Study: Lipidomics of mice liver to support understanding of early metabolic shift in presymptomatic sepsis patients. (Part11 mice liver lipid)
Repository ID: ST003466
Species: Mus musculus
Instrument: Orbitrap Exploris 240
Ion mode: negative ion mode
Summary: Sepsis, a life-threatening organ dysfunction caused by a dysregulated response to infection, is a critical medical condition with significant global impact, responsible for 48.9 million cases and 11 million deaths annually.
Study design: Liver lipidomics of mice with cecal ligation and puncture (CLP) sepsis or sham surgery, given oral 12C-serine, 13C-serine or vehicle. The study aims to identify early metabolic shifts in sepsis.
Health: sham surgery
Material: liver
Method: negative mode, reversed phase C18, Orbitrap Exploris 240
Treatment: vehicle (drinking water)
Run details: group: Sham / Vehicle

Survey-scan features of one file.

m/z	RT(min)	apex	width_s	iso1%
1037.234	13.92	1.2e5	4	76
1291.276	13.92	1.1e5	4	-
1363.189	13.92	1.0e5	4	-
1354.182	13.92	9.0e4	5	-
316.887	13.92	8.8e4	14	-
203.087	13.93	5.5e5	3	-
240.059	13.93	4.8e5	3	-
387.097	13.93	4.7e5	3	19
1273.305	13.93	4.1e5	3	108
225.025	13.93	4.0e5	4	-
241.056	13.93	3.8e5	3	-
981.649	13.93	3.8e5	5	61
1092.222	13.93	3.7e5	5	-
875.145	13.93	3.1e5	4	75
1361.289	13.93	2.7e5	4	69
1346.219	13.93	2.2e5	4	94
1049.637	13.93	2.1e5	3	-
576.864	13.93	2.1e5	28	-
951.234	13.93	2.0e5	3	87
1152.189	13.93	1.8e5	7	-
436.877	13.93	1.6e5	17	-
227.495	13.93	1.3e5	3	-
530.867	13.93	1.3e5	5	-
780.825	13.93	1.2e5	4	-
1360.195	13.93	1.2e5	5	73
1387.171	13.93	1.1e5	5	87
609.558	13.93	1.1e5	9	-
638.833	13.93	1.0e5	5	-
1266.141	13.93	9.5e4	13	-
370.886	13.93	9.0e4	90	-
1293.274	13.93	8.8e4	4	-
492.898	13.93	8.7e4	51	-
1332.250	13.93	8.6e4	5	-
598.854	13.93	8.0e4	13	-
567.088	13.94	5.3e5	3	42
1336.196	13.94	4.2e5	5	109
1326.169	13.94	3.5e5	5	110
1153.187	13.94	3.3e5	5	64
1260.287	13.94	3.3e5	4	105
835.646	13.94	3.0e5	4	-
